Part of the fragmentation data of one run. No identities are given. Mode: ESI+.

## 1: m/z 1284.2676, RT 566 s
m/z, Relative intensity
1284.2654, 0.05
1230.3522, 0.10
1230.1987, 0.04
1229.3068, 0.32
1229.2081, 0.08
1229.1232, 0.08
1228.3070, 0.40
1228.2195, 0.13
1228.1719, 0.11
1227.3079, 0.67
1227.1515, 0.11
1226.3068, 1.00
1226.0939, 0.05
1225.3157, 0.65
579.1012, 0.04
541.1006, 0.06
474.9595, 0.04
371.0974, 0.06
357.0529, 0.05

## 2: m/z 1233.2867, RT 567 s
m/z, Relative intensity
1233.3015, 0.09
1231.3044, 0.59
1230.9489, 0.01
1230.3101, 0.97
1229.9489, 0.02
1229.8904, 0.02
1229.8147, 0.01
1229.3094, 1.00
1229.0784, 0.04
1228.9637, 0.02
1228.8079, 0.02
1228.3049, 0.67
1228.1350, 0.04
1227.9843, 0.01
1227.9297, 0.01
1227.3142, 0.03
373.0807, 0.01
371.0997, 0.02
355.0778, 0.02
299.0606, 0.04
297.0832, 0.01
223.0644, 0.04

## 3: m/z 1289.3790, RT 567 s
m/z, Relative intensity
1287.2777, 0.08
1230.3181, 0.10
1229.2930, 0.18
1228.3154, 0.20
1227.3035, 0.32
1227.2001, 0.07
1226.3052, 0.39
1225.3109, 0.44
803.1533, 0.07
730.1753, 0.09
730.1212, 0.08
729.1567, 0.21
729.0720, 0.07
655.0939, 0.07
616.1456, 0.10
615.1309, 0.19
543.1215, 0.08
542.1221, 0.24
541.1199, 1.00
467.0986, 0.25
359.0586, 0.13
285.0325, 0.09

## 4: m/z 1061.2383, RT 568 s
m/z, Relative intensity
1061.2397, 1.00
445.1259, 0.07
431.0846, 0.16
429.0975, 0.09
373.0817, 0.17
372.0936, 0.10
371.1045, 0.27
371.0677, 0.09
361.0257, 0.12
359.0133, 0.12
358.0746, 0.11
358.0299, 0.07
357.0550, 0.09
357.0280, 0.08
356.0692, 0.16
355.0735, 0.35
299.0645, 0.23
298.0807, 0.07
297.0811, 0.16
286.0033, 0.10
224.0547, 0.09
167.0630, 0.10

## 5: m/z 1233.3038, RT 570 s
m/z, Relative intensity
1233.3004, 0.12
1231.3060, 0.49
1231.1146, 0.05
1230.3071, 0.83
1230.1093, 0.06
1229.8710, 0.01
1229.3030, 1.00
1229.0710, 0.04
1228.8835, 0.01
1228.3054, 0.57
1228.1302, 0.04
1228.0538, 0.04
1227.8260, 0.01
1227.3069, 0.02
655.1431, 0.02
541.1153, 0.02
373.1030, 0.01
355.0700, 0.02
299.0633, 0.02
297.0574, 0.01
225.0617, 0.01
223.0725, 0.02

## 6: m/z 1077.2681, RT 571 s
m/z, Relative intensity
1077.2678, 1.00
445.1203, 0.02
431.0899, 0.06
430.0862, 0.05
429.0788, 0.04
373.0848, 0.06
372.0955, 0.05
371.0999, 0.08
360.0255, 0.07
359.0294, 0.05
358.0728, 0.02
357.0644, 0.06
356.0717, 0.11
355.0697, 0.19
301.0636, 0.03
300.0603, 0.03
299.0645, 0.09
297.0891, 0.03
285.0093, 0.05
239.0994, 0.03
224.0666, 0.02
223.0675, 0.08

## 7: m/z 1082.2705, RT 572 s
m/z, Relative intensity
1082.2721, 0.16
1080.2676, 0.85
1080.0956, 0.07
1079.8807, 0.02
1079.2692, 1.00
1079.1171, 0.10
1079.0443, 0.06
1078.9813, 0.02
1078.8533, 0.02
1078.2766, 0.60
1077.9590, 0.01
1077.2721, 0.10
451.0753, 0.01
445.1316, 0.01
429.0880, 0.01
374.0819, 0.02
362.0215, 0.01
355.0692, 0.03
301.0686, 0.02
237.0795, 0.03

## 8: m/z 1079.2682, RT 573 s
m/z, Relative intensity
1079.2643, 1.00
1077.2695, 0.92
1077.0037, 0.02
1076.8945, 0.01
431.0984, 0.02
430.0773, 0.01
375.0696, 0.02
374.0744, 0.02
373.0489, 0.01
372.0925, 0.02
371.0999, 0.02
361.0215, 0.03
360.0278, 0.02
359.0263, 0.03
358.0709, 0.03
357.0596, 0.03
356.0695, 0.04
356.0484, 0.04
355.0682, 0.06
301.0649, 0.02
300.0705, 0.02
299.0579, 0.03

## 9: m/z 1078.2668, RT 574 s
m/z, Relative intensity
1078.2671, 1.00
447.1260, 0.03
431.0834, 0.02
429.0990, 0.02
373.0945, 0.07
372.1010, 0.02
371.1033, 0.04
362.0229, 0.02
361.0301, 0.03
360.0258, 0.03
359.0201, 0.04
358.0692, 0.03
357.0702, 0.07
356.0680, 0.07
355.0667, 0.15
301.0633, 0.03
300.0649, 0.04
299.0599, 0.04
284.9943, 0.02
225.0591, 0.02
224.0675, 0.02
223.0688, 0.03

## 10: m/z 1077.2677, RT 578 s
m/z, Relative intensity
1077.2649, 1.00
931.2013, 0.07
503.0967, 0.07
446.1144, 0.10
431.0902, 0.11
430.0911, 0.06
373.0786, 0.16
373.0412, 0.07
372.1011, 0.05
371.1033, 0.09
361.0439, 0.07
360.0230, 0.06
359.0237, 0.15
357.0754, 0.08
356.0720, 0.15
355.0676, 0.19
300.0664, 0.10
299.0573, 0.05
285.0093, 0.08
226.9510, 0.06
225.0484, 0.10
223.0665, 0.11

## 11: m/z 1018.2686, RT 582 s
m/z, Relative intensity
1018.2758, 1.00
445.1070, 0.06
431.0909, 0.07
429.0907, 0.07
429.0685, 0.06
371.1030, 0.13
361.0262, 0.11
360.0306, 0.10
359.0295, 0.11
358.0628, 0.07
357.0737, 0.17
356.0647, 0.13
355.0739, 0.25
301.0608, 0.13
300.0695, 0.07
299.0660, 0.12
299.0459, 0.06
285.0085, 0.08
239.0815, 0.08
238.0800, 0.08
237.0806, 0.24
223.0663, 0.08

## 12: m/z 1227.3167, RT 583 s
m/z, Relative intensity
1227.3073, 1.00
1225.3076, 0.83
1092.2974, 0.03
447.1159, 0.03
445.1181, 0.03
431.0800, 0.03
430.0885, 0.04
429.0823, 0.03
374.1025, 0.02
373.1009, 0.05
372.1002, 0.04
371.1015, 0.06
361.0349, 0.02
359.0221, 0.03
358.0671, 0.03
357.0683, 0.07
356.0722, 0.06
355.0693, 0.08
301.0616, 0.02
300.0712, 0.02
299.0619, 0.04
226.9506, 0.02

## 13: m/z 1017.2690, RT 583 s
m/z, Relative intensity
1017.2678, 1.00
432.0837, 0.08
431.0793, 0.07
430.0912, 0.14
429.0869, 0.09
373.0989, 0.13
372.0981, 0.12
371.1034, 0.20
361.0290, 0.07
360.0268, 0.12
359.0284, 0.19
358.0716, 0.07
357.0682, 0.16
356.0704, 0.22
355.0708, 0.33
300.0627, 0.11
299.0610, 0.21
239.0854, 0.08
238.0827, 0.11
237.0794, 0.41
225.0466, 0.08
223.0698, 0.06

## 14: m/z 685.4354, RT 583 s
m/z, Relative intensity
685.4353, 1.00
685.1873, 0.01
685.1091, 0.01

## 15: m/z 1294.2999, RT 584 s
m/z, Relative intensity
1229.3069, 0.17
1228.3158, 0.23
1227.3164, 0.32
1226.3090, 0.26
1225.3142, 0.29
803.1860, 0.10
731.1520, 0.12
730.1400, 0.17
729.1558, 0.30
656.1351, 0.12
617.1228, 0.16
616.1442, 0.21
615.1345, 0.36
544.1292, 0.10
543.1172, 0.30
542.1203, 0.45
541.1230, 1.00
468.0988, 0.19
467.0993, 0.28
359.0516, 0.11
285.0395, 0.14
285.0110, 0.12

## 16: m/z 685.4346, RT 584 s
m/z, Relative intensity
685.4343, 1.00

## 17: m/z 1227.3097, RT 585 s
m/z, Relative intensity
1227.3069, 1.00
1225.3074, 0.85
1225.0168, 0.03
1093.2880, 0.03
1092.2948, 0.03
446.1146, 0.05
431.0869, 0.06
429.0876, 0.05
374.0948, 0.05
373.0904, 0.04
372.0981, 0.04
371.1021, 0.07
360.0303, 0.04
359.0358, 0.05
358.0609, 0.03
357.0689, 0.09
356.0683, 0.10
355.0685, 0.09
301.0626, 0.03
299.0657, 0.08
239.0974, 0.03
226.9488, 0.04

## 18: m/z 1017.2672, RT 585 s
m/z, Relative intensity
1017.2671, 1.00
685.4423, 0.16
431.0742, 0.12
430.0873, 0.30
429.0827, 0.17
373.0859, 0.16
371.1064, 0.25
361.0276, 0.14
360.0215, 0.14
359.0310, 0.43
357.0525, 0.21
356.0708, 0.30
355.0739, 0.41
303.0078, 0.13
300.0612, 0.16
300.0431, 0.15
299.0646, 0.33
239.0858, 0.18
238.0729, 0.14
237.0807, 0.73
226.9529, 0.28
216.9238, 0.38

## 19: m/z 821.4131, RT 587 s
m/z, Relative intensity
727.4908, 0.03
688.4305, 0.04
687.4431, 0.16
686.4393, 0.44
686.2888, 0.04
685.4349, 1.00
685.3304, 0.15
685.2822, 0.05
328.0142, 0.03
285.0146, 0.03
243.9972, 0.02
243.9482, 0.04
226.9553, 0.04
216.9289, 0.05
162.1123, 0.03
160.0150, 0.03
157.1720, 0.03

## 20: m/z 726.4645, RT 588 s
m/z, Relative intensity
726.4605, 0.01
688.4429, 0.01
687.4404, 0.10
686.4404, 0.45
685.4354, 1.00

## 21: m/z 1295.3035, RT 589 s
m/z, Relative intensity
1229.3264, 0.09
1228.3319, 0.22
1227.3082, 0.25
1226.3215, 0.29
1225.3223, 0.15
732.1246, 0.09
731.1461, 0.13
730.1483, 0.21
729.1521, 0.32
655.1310, 0.09
616.1319, 0.18
615.1463, 0.33
544.1257, 0.12
543.1216, 0.35
542.1218, 0.53
541.1192, 1.00
469.1052, 0.09
468.1008, 0.13
467.1056, 0.31
359.0553, 0.14
285.0396, 0.17
226.9538, 0.09

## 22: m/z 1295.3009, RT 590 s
m/z, Relative intensity
1229.3507, 0.14
1229.2974, 0.11
1228.2971, 0.20
1227.2815, 0.28
1226.3091, 0.31
1225.3014, 0.32
803.1746, 0.11
732.1419, 0.10
730.1465, 0.28
729.1487, 0.38
618.1368, 0.12
617.1434, 0.15
616.1411, 0.18
615.1331, 0.44
544.1176, 0.12
543.1264, 0.37
542.1232, 0.50
541.1199, 1.00
468.1035, 0.12
467.1060, 0.42
359.0563, 0.19
285.0405, 0.19

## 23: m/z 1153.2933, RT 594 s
m/z, Relative intensity
1153.2902, 1.00
1151.2880, 0.93
1019.2701, 0.03
1018.2778, 0.03
1017.2762, 0.03
447.1163, 0.03
446.1181, 0.03
445.1216, 0.03
430.0956, 0.03
429.0878, 0.04
374.1054, 0.03
373.0970, 0.03
373.0710, 0.03
372.1005, 0.06
371.1019, 0.05
359.0261, 0.03
358.0614, 0.04
357.0762, 0.03
356.0724, 0.07
355.0699, 0.09
301.0703, 0.03
299.0632, 0.07

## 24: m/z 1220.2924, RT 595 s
m/z, Relative intensity
1154.2963, 0.22
1154.2461, 0.18
1153.2837, 0.36
1152.2887, 0.43
1151.2972, 0.30
656.1382, 0.28
655.1240, 0.38
617.1385, 0.23
616.1395, 0.29
615.1329, 0.37
543.1207, 0.47
542.1176, 0.45
541.1198, 1.00
467.1023, 0.30
445.1188, 0.29
429.0882, 0.27
371.0990, 0.42
359.0255, 0.27
356.0663, 0.29
355.0703, 0.60
299.0629, 0.25
239.0976, 0.20

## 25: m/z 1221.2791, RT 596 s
m/z, Relative intensity
1155.2909, 0.20
1154.2800, 0.30
1153.2872, 0.44
1152.2837, 0.39
1151.2888, 0.34
729.1450, 0.14
657.1319, 0.15
656.1293, 0.26
655.1285, 0.32
617.1422, 0.22
616.1401, 0.19
615.1362, 0.38
543.1175, 0.38
542.1221, 0.49
541.1174, 1.00
468.1018, 0.12
467.1022, 0.32
429.0867, 0.14
371.0979, 0.23
359.0330, 0.12
355.0661, 0.31
299.0639, 0.15

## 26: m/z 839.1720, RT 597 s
m/z, Relative intensity
839.1747, 1.00
837.1761, 0.04
374.1039, 0.03
372.0809, 0.03
360.0078, 0.03
359.0277, 0.04
358.0628, 0.02
357.0724, 0.05
357.0280, 0.02
356.0703, 0.04
355.0708, 0.13
303.0209, 0.02
301.0478, 0.03
300.0650, 0.03
299.0634, 0.06
286.0033, 0.02
285.0047, 0.04
226.9581, 0.03
225.0404, 0.04
224.0686, 0.06
223.0670, 0.05
167.0571, 0.05

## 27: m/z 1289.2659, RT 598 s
m/z, Relative intensity
1227.3124, 0.07
1226.3068, 0.10
1225.3198, 0.11
1225.2650, 0.10
1157.2931, 0.07
1156.2861, 0.21
1155.2858, 0.44
1154.2817, 0.71
1153.2920, 1.00
1153.0747, 0.09
1152.2828, 0.82
1152.1633, 0.16
1151.2906, 0.80
729.1472, 0.11
657.1120, 0.06
656.1289, 0.07
655.1364, 0.12
615.1292, 0.07
581.1133, 0.06
542.1235, 0.09
541.1191, 0.37
467.1021, 0.07

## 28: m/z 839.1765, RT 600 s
m/z, Relative intensity
839.1718, 1.00
837.1851, 0.07
837.1400, 0.04
636.1255, 0.04
429.0858, 0.04
358.0714, 0.05
357.0694, 0.04
355.0555, 0.08
301.0841, 0.04
301.0485, 0.04
300.0546, 0.06
299.0684, 0.04
298.0073, 0.04
296.0087, 0.04
285.0094, 0.07
226.9494, 0.12
226.0648, 0.03
225.0614, 0.04
223.0617, 0.05
158.9629, 0.04
146.0023, 0.04

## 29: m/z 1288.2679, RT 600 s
m/z, Relative intensity
1288.2540, 0.05
1286.2651, 0.08
1285.2761, 0.05
1227.3125, 0.05
1156.2858, 0.19
1155.2937, 0.22
1154.2703, 0.43
1153.2883, 1.00
1153.1464, 0.09
1153.0808, 0.06
1152.2811, 0.85
1151.2898, 0.81
1151.1243, 0.05
729.1458, 0.06
656.1285, 0.05
655.1363, 0.07
655.1012, 0.05
616.1235, 0.07
615.1285, 0.07
542.1219, 0.08
541.1126, 0.21
467.1063, 0.05

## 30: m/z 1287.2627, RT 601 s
m/z, Relative intensity
1287.2725, 0.10
1285.2693, 0.12
1225.2894, 0.06
1156.2798, 0.10
1155.2896, 0.27
1154.2863, 0.50
1153.2799, 0.88
1152.2903, 1.00
1152.1063, 0.07
1151.2799, 0.87
1151.1151, 0.05
729.1785, 0.05
729.1335, 0.05
655.1170, 0.09
617.1186, 0.07
616.1536, 0.06
615.1467, 0.09
544.0993, 0.05
543.1202, 0.05
542.1165, 0.08
541.1174, 0.17
467.0928, 0.05

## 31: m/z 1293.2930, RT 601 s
m/z, Relative intensity
1229.2958, 0.22
1228.3213, 0.24
1227.2946, 0.35
1226.3303, 0.30
1225.3168, 0.24
1156.2942, 0.42
1155.2843, 0.60
1154.2797, 0.54
1153.2776, 0.54
1152.2925, 0.37
731.1559, 0.19
730.1406, 0.26
729.1389, 0.35
655.1158, 0.19
616.1439, 0.29
615.1458, 0.32
615.1025, 0.25
543.1141, 0.34
542.1219, 0.45
541.1221, 1.00
468.1106, 0.17
467.1035, 0.26

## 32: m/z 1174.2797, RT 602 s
m/z, Relative intensity
1174.2759, 0.11
1105.2732, 0.08
730.1326, 0.09
690.1761, 0.07
657.1073, 0.08
656.1328, 0.13
655.1027, 0.08
617.1240, 0.10
616.1469, 0.18
615.1379, 0.24
544.1094, 0.17
543.1158, 0.32
542.1202, 0.44
541.1188, 1.00
507.0944, 0.09
469.0997, 0.15
468.1131, 0.12
467.0991, 0.36
429.0912, 0.07
299.0627, 0.09
285.0309, 0.12
211.0242, 0.18

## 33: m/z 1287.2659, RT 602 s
m/z, Relative intensity
1285.2830, 0.21
1228.3051, 0.09
1227.3339, 0.11
1226.3185, 0.08
1225.3229, 0.10
1156.2906, 0.14
1156.2235, 0.09
1155.2725, 0.25
1154.2889, 0.53
1154.2231, 0.23
1153.2908, 1.00
1153.0719, 0.12
1152.2983, 0.94
1152.1259, 0.13
1151.2957, 0.99
656.1218, 0.08
655.1325, 0.17
615.1393, 0.07
543.1194, 0.11
541.1190, 0.19
541.0737, 0.11
467.1017, 0.08

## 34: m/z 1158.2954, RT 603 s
m/z, Relative intensity
1158.2847, 0.21
1156.3160, 0.51
1156.2697, 0.68
1155.2864, 1.00
1155.1392, 0.12
1155.0671, 0.05
1154.9412, 0.04
1154.2953, 0.99
1154.1244, 0.07
1154.0730, 0.07
1153.9928, 0.04
1153.2894, 0.62
1153.0878, 0.05
1153.0215, 0.04
1093.2798, 0.06
1093.2289, 0.04
1092.2963, 0.06
1091.2920, 0.05
522.1119, 0.04
467.1059, 0.03
358.0615, 0.04
226.9579, 0.04

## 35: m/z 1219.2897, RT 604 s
m/z, Relative intensity
1154.3090, 0.21
1153.3021, 0.30
1152.2936, 0.44
1151.2983, 0.33
657.1377, 0.17
656.1389, 0.19
655.1296, 0.26
617.1369, 0.17
616.1472, 0.17
615.1404, 0.31
543.1184, 0.30
542.1235, 0.48
541.1206, 1.00
468.0939, 0.18
467.0960, 0.30
429.0872, 0.36
373.0750, 0.18
371.1032, 0.38
359.0331, 0.18
356.0715, 0.24
355.0677, 0.60
299.0625, 0.31

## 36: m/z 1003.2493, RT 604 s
m/z, Relative intensity
1003.2554, 1.00
808.4989, 0.04
429.0912, 0.09
374.0925, 0.04
373.0776, 0.07
371.0999, 0.05
360.0397, 0.04
359.0248, 0.08
358.0600, 0.03
357.0899, 0.03
357.0602, 0.06
356.0755, 0.04
355.0649, 0.08
300.9016, 0.04
300.0659, 0.05
299.0653, 0.13
297.0721, 0.03
294.9427, 0.03
239.0991, 0.04
226.9562, 0.09
223.0607, 0.03
167.0517, 0.04

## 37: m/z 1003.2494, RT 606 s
m/z, Relative intensity
1003.2510, 1.00
432.0897, 0.05
431.0890, 0.07
429.0870, 0.03
373.0868, 0.07
372.1020, 0.05
371.1053, 0.08
361.0265, 0.03
360.0309, 0.03
359.0331, 0.07
357.0635, 0.05
356.0645, 0.07
355.0723, 0.19
301.0703, 0.10
300.0643, 0.09
299.0633, 0.08
299.0367, 0.06
286.0144, 0.03
285.0090, 0.04
226.9601, 0.04
223.0648, 0.08
167.0539, 0.03

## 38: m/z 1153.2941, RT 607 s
m/z, Relative intensity
1153.2900, 1.00
1151.2905, 0.79
1151.0355, 0.03
445.1327, 0.03
432.1022, 0.03
431.0919, 0.03
430.0898, 0.03
375.1119, 0.04
373.0978, 0.03
373.0741, 0.03
372.1025, 0.05
371.1040, 0.08
361.0301, 0.03
359.0289, 0.06
357.0698, 0.06
356.0731, 0.08
355.0690, 0.12
301.0709, 0.03
300.0685, 0.04
299.0661, 0.06
297.0900, 0.03
223.0715, 0.03

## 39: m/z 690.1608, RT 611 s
m/z, Relative intensity
690.1580, 1.00
686.4302, 0.14
432.0867, 0.11
430.0943, 0.11
362.0228, 0.19
361.0235, 0.31
360.0197, 0.12
359.0275, 0.15
343.0131, 0.13
301.0637, 0.10
299.0604, 0.12
241.0928, 0.11
240.0869, 0.11
239.0961, 0.12
227.0391, 0.10
226.9992, 0.08
226.9547, 0.10
226.0402, 0.09
225.0476, 0.11
216.9237, 0.10
169.0536, 0.12
167.0590, 0.14

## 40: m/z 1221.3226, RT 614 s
m/z, Relative intensity
1152.2825, 0.19
1151.3040, 0.23
656.1304, 0.20
543.1177, 0.21
542.1053, 0.24
541.1168, 0.47
446.1165, 0.21
445.1158, 0.34
431.0855, 0.23
430.0904, 0.17
429.0828, 0.70
373.0774, 0.32
372.0959, 0.20
371.0999, 0.93
359.0278, 0.47
357.0598, 0.17
356.0753, 0.37
356.0551, 0.30
355.0668, 1.00
300.0627, 0.17
299.0628, 0.51
297.0817, 0.18

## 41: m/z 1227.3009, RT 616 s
m/z, Relative intensity
1227.3088, 1.00
1225.2991, 0.87
1225.0466, 0.05
543.1116, 0.05
446.0800, 0.04
445.1100, 0.04
431.0712, 0.05
373.1071, 0.08
373.0798, 0.08
372.0997, 0.09
371.1003, 0.06
361.0335, 0.04
360.0296, 0.04
357.0660, 0.10
356.0710, 0.07
355.9524, 0.04
355.0723, 0.12
355.0199, 0.04
301.0555, 0.06
299.0712, 0.07
239.0932, 0.05
226.9586, 0.05

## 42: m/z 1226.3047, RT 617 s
m/z, Relative intensity
1226.3041, 1.00
1155.3103, 0.06
544.1171, 0.06
543.1145, 0.10
449.1069, 0.06
447.1113, 0.09
446.1175, 0.09
445.1151, 0.09
431.0848, 0.06
430.0848, 0.09
429.0869, 0.12
373.0938, 0.09
372.0887, 0.10
371.0972, 0.25
361.0229, 0.09
360.0259, 0.07
357.0691, 0.14
356.0688, 0.20
355.0692, 0.19
300.0636, 0.07
299.0637, 0.08
167.0562, 0.08

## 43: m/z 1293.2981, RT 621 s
m/z, Relative intensity
1290.2671, 0.11
1289.2656, 0.15
1228.2905, 0.14
1227.3312, 0.21
1227.2212, 0.12
1226.3051, 0.23
1226.2406, 0.16
1225.2928, 0.25
1154.2965, 0.15
731.1532, 0.23
730.1270, 0.14
729.1481, 0.25
689.1553, 0.11
655.1409, 0.15
615.1339, 0.23
543.1107, 0.33
542.1232, 0.61
541.1226, 1.00
468.1042, 0.14
467.0993, 0.28
433.0774, 0.11
359.0570, 0.15

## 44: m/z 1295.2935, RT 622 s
m/z, Relative intensity
1228.2987, 0.17
1227.3131, 0.32
1226.2988, 0.44
1225.3096, 0.21
803.1671, 0.10
732.1484, 0.14
731.1509, 0.16
730.1517, 0.17
729.1481, 0.27
616.1355, 0.20
615.1237, 0.21
544.1169, 0.14
543.1083, 0.57
542.1208, 0.66
541.1126, 1.00
541.0509, 0.15
469.1066, 0.10
468.0945, 0.11
467.1031, 0.35
359.0591, 0.16
285.0393, 0.16
226.9499, 0.13

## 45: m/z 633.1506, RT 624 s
m/z, Relative intensity
633.1468, 0.15
362.9281, 0.04
301.0914, 0.04
299.0812, 0.05
294.9215, 0.05
293.0967, 0.04
270.9744, 0.06
227.9608, 0.04
226.9536, 1.00
226.7840, 0.04
223.0622, 0.05
162.0504, 0.04
158.9670, 0.38
158.9357, 0.13

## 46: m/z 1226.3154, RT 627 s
m/z, Relative intensity
1226.3026, 1.00
543.1066, 0.10
542.1407, 0.09
542.0930, 0.09
541.1304, 0.09
504.1098, 0.08
446.1140, 0.09
431.0836, 0.11
429.0858, 0.14
372.1110, 0.08
371.1032, 0.09
360.0244, 0.11
359.0333, 0.10
357.0605, 0.12
357.0168, 0.09
356.0715, 0.14
355.0788, 0.13
303.0315, 0.11
300.0558, 0.09
299.0677, 0.14
285.0170, 0.08
167.0589, 0.12

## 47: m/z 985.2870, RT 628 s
m/z, Relative intensity
985.2950, 0.27
429.0862, 0.06
373.1048, 0.07
373.0735, 0.05
371.0966, 0.10
361.0393, 0.07
360.0045, 0.08
359.0613, 0.06
357.0754, 0.06
355.0383, 0.12
312.0930, 0.07
299.0659, 0.11
286.9981, 0.08
240.0885, 0.07
239.0798, 0.14
238.0772, 0.42
237.0795, 1.00
237.0379, 0.08
226.9487, 0.12
225.0682, 0.06
181.0736, 0.06
172.0413, 0.06

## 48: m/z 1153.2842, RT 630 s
m/z, Relative intensity
1153.2848, 1.00
1151.2891, 0.98
1151.0942, 0.08
1150.9835, 0.03
431.0795, 0.02
430.0862, 0.02
429.0896, 0.05
374.0998, 0.04
373.0994, 0.05
372.0977, 0.02
371.1014, 0.06
361.0284, 0.02
359.0654, 0.03
359.0320, 0.04
357.0722, 0.07
356.0660, 0.04
355.0676, 0.09
301.0594, 0.04
300.0503, 0.02
299.0657, 0.05
281.0550, 0.03
223.0703, 0.02

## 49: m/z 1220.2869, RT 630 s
m/z, Relative intensity
1155.3148, 0.12
1154.2897, 0.16
1153.2871, 0.31
1153.2268, 0.18
1152.2963, 0.34
1151.2864, 0.38
729.1505, 0.13
657.1251, 0.13
656.1236, 0.14
655.1309, 0.34
617.1358, 0.14
616.1447, 0.20
615.1436, 0.28
581.1122, 0.14
543.1158, 0.33
542.1213, 0.51
541.1185, 1.00
468.1044, 0.16
467.1001, 0.28
429.0861, 0.13
371.1013, 0.17
355.0663, 0.20

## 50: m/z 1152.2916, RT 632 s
m/z, Relative intensity
1152.2896, 1.00
447.1174, 0.03
445.1084, 0.03
432.0735, 0.03
431.0917, 0.04
430.0934, 0.03
429.0909, 0.04
374.0763, 0.03
373.0916, 0.06
372.1005, 0.08
372.0578, 0.02
371.1056, 0.10
361.0378, 0.04
360.0186, 0.04
359.0299, 0.05
358.0641, 0.03
357.0664, 0.08
356.0692, 0.07
355.0674, 0.15
301.0628, 0.03
300.0613, 0.03
299.0613, 0.05

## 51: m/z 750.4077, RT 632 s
m/z, Relative intensity
750.4174, 0.08
713.3781, 0.03
712.3816, 0.16
711.3864, 0.52
711.2523, 0.05
710.3841, 0.51
710.2693, 0.04
710.2075, 0.02
709.3837, 1.00
694.3347, 0.03
693.3567, 0.05
632.4266, 0.02
616.5685, 0.05
421.1308, 0.03
333.0585, 0.03
276.9479, 0.02
270.9909, 0.04
270.9642, 0.04
226.9548, 0.04
200.9549, 0.05
158.9679, 0.03
135.0010, 0.02

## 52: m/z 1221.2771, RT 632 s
m/z, Relative intensity
1155.2902, 0.17
1154.2892, 0.26
1153.2855, 0.32
1152.2798, 0.36
1151.2881, 0.40
657.1140, 0.15
656.1340, 0.15
655.1302, 0.44
617.1338, 0.12
616.1524, 0.16
615.1422, 0.43
543.1144, 0.29
542.1214, 0.35
541.1180, 1.00
468.1017, 0.19
467.0995, 0.29
429.0869, 0.15
371.0883, 0.16
359.0332, 0.12
356.0678, 0.14
355.0677, 0.18
299.0636, 0.12

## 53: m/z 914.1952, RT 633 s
m/z, Relative intensity
914.1943, 1.00
506.9488, 0.03
486.8619, 0.03
429.0818, 0.04
374.0795, 0.03
373.0819, 0.05
359.0197, 0.04
358.0599, 0.08
357.0746, 0.09
357.0395, 0.07
356.0750, 0.04
355.0690, 0.11
342.9103, 0.03
301.0546, 0.07
299.0649, 0.06
287.0135, 0.04
286.9900, 0.03
285.0136, 0.06
226.9520, 0.09
225.0475, 0.04
200.9584, 0.03
167.0507, 0.06

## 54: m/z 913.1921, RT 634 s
m/z, Relative intensity
913.1995, 1.00
634.8950, 0.04
431.0821, 0.05
430.0574, 0.04
373.0815, 0.08
361.0274, 0.07
360.0296, 0.09
359.0311, 0.07
357.0664, 0.13
356.0694, 0.13
355.0754, 0.06
300.0450, 0.05
299.0733, 0.09
297.0793, 0.04
294.9371, 0.05
285.0078, 0.09
268.9817, 0.07
226.9520, 0.09
223.0603, 0.13
216.0446, 0.04
200.9603, 0.06
134.0217, 0.04

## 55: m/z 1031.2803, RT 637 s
m/z, Relative intensity
1031.2784, 0.23
900.7426, 0.02
488.8763, 0.02
430.9037, 0.02
359.0826, 0.02
352.9001, 0.04
352.8727, 0.02
313.1074, 0.03
312.1176, 0.02
311.1008, 0.08
311.0367, 0.02
299.0646, 0.04
240.0795, 0.07
239.0777, 0.23
238.0833, 0.34
237.0808, 1.00
236.9975, 0.04
226.9567, 0.05
226.9404, 0.04
223.0450, 0.03
207.0739, 0.03
181.0311, 0.02

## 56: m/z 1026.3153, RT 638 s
m/z, Relative intensity
385.1083, 0.01
313.0936, 0.02
312.1096, 0.02
312.0811, 0.02
311.1005, 0.04
311.0719, 0.05
310.9668, 0.01
299.0553, 0.03
294.9391, 0.01
270.9791, 0.02
239.0780, 0.12
238.0825, 0.28
238.0235, 0.01
237.0802, 1.00
226.9527, 0.06
226.0455, 0.01
225.0463, 0.03
224.0585, 0.01
223.0649, 0.03
181.0725, 0.03
167.0589, 0.02
163.0631, 0.02

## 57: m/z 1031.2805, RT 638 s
m/z, Relative intensity
1031.2816, 0.26
430.9015, 0.02
420.8888, 0.02
387.1063, 0.02
386.0649, 0.02
362.9248, 0.03
356.0638, 0.03
352.9066, 0.02
313.1004, 0.02
312.0948, 0.06
311.0939, 0.07
299.0576, 0.03
241.0802, 0.02
240.0819, 0.05
239.0778, 0.18
238.0793, 0.35
237.0800, 1.00
237.0208, 0.03
226.9538, 0.04
225.0323, 0.02
223.0704, 0.03
216.9130, 0.02

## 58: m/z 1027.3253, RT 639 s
m/z, Relative intensity
429.0874, 0.01
385.1159, 0.02
371.0942, 0.01
359.0345, 0.02
337.9606, 0.01
313.0747, 0.01
312.1082, 0.01
311.0922, 0.06
299.0636, 0.03
295.1039, 0.01
240.0776, 0.02
239.0795, 0.15
238.0824, 0.20
237.0793, 1.00
237.0233, 0.04
236.9885, 0.01
226.9526, 0.03
225.0377, 0.02
221.0855, 0.01
181.0705, 0.05
167.0521, 0.01

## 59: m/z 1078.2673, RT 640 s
m/z, Relative intensity
1078.2646, 1.00
1076.3062, 0.04
447.1177, 0.06
445.1106, 0.04
430.9089, 0.06
430.8704, 0.04
429.0811, 0.05
374.0775, 0.05
373.0864, 0.04
373.0457, 0.05
371.0998, 0.07
362.9217, 0.07
359.0256, 0.04
358.9971, 0.04
358.0636, 0.06
356.0742, 0.08
355.0771, 0.16
299.0700, 0.12
294.9358, 0.09
239.0949, 0.05
227.9558, 0.04
226.9542, 0.27

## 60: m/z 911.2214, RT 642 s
m/z, Relative intensity
911.2162, 1.00
431.0859, 0.13
430.0824, 0.09
429.0903, 0.09
417.0262, 0.04
415.0440, 0.04
361.0233, 0.06
360.0363, 0.09
359.0252, 0.14
357.0714, 0.07
357.0327, 0.05
356.0659, 0.09
355.0705, 0.16
301.0575, 0.10
300.0680, 0.07
299.0656, 0.13
240.0935, 0.07
239.0957, 0.18
226.9531, 0.08
226.0433, 0.04
225.0392, 0.09
167.0600, 0.09

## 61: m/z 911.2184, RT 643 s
m/z, Relative intensity
911.2164, 1.00
431.0857, 0.06
430.0837, 0.07
429.0888, 0.09
361.0245, 0.06
360.0245, 0.07
359.0252, 0.08
358.0708, 0.03
357.0660, 0.07
356.0685, 0.07
355.0686, 0.14
301.0633, 0.04
300.0658, 0.03
299.0576, 0.09
241.0940, 0.03
240.0978, 0.08
239.0973, 0.12
226.9509, 0.03
226.0434, 0.03
225.0423, 0.07
168.0584, 0.03
167.0580, 0.05

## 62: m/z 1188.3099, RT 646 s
m/z, Relative intensity
1124.3097, 0.16
1123.3123, 0.34
1122.3102, 0.53
1121.3141, 0.69
1120.3256, 0.60
1119.3107, 0.91
1119.1949, 0.12
697.1752, 0.24
625.1564, 0.22
624.1625, 0.47
623.1611, 0.94
617.1495, 0.13
616.1387, 0.18
615.1464, 0.31
549.1431, 0.16
543.1186, 0.39
542.1211, 0.42
541.1184, 1.00
469.0970, 0.15
468.0997, 0.23
467.1036, 0.42
253.0676, 0.25

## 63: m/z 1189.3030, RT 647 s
m/z, Relative intensity
1124.3032, 0.17
1123.3218, 0.35
1123.2743, 0.26
1122.3169, 0.63
1121.3062, 0.88
1120.3173, 0.97
1119.3123, 1.00
697.1832, 0.26
625.1605, 0.16
625.1308, 0.19
624.1561, 0.48
623.1548, 0.74
617.1301, 0.17
615.1382, 0.37
550.1429, 0.17
549.1418, 0.28
544.1096, 0.16
543.1176, 0.31
543.0822, 0.16
542.1202, 0.43
541.1202, 1.00
467.0974, 0.37

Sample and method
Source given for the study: animalia
Mass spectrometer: maXis
Preparation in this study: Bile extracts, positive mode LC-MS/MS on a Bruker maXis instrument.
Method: positive mode LC-MS/MS, maXis
Material: bile
Study: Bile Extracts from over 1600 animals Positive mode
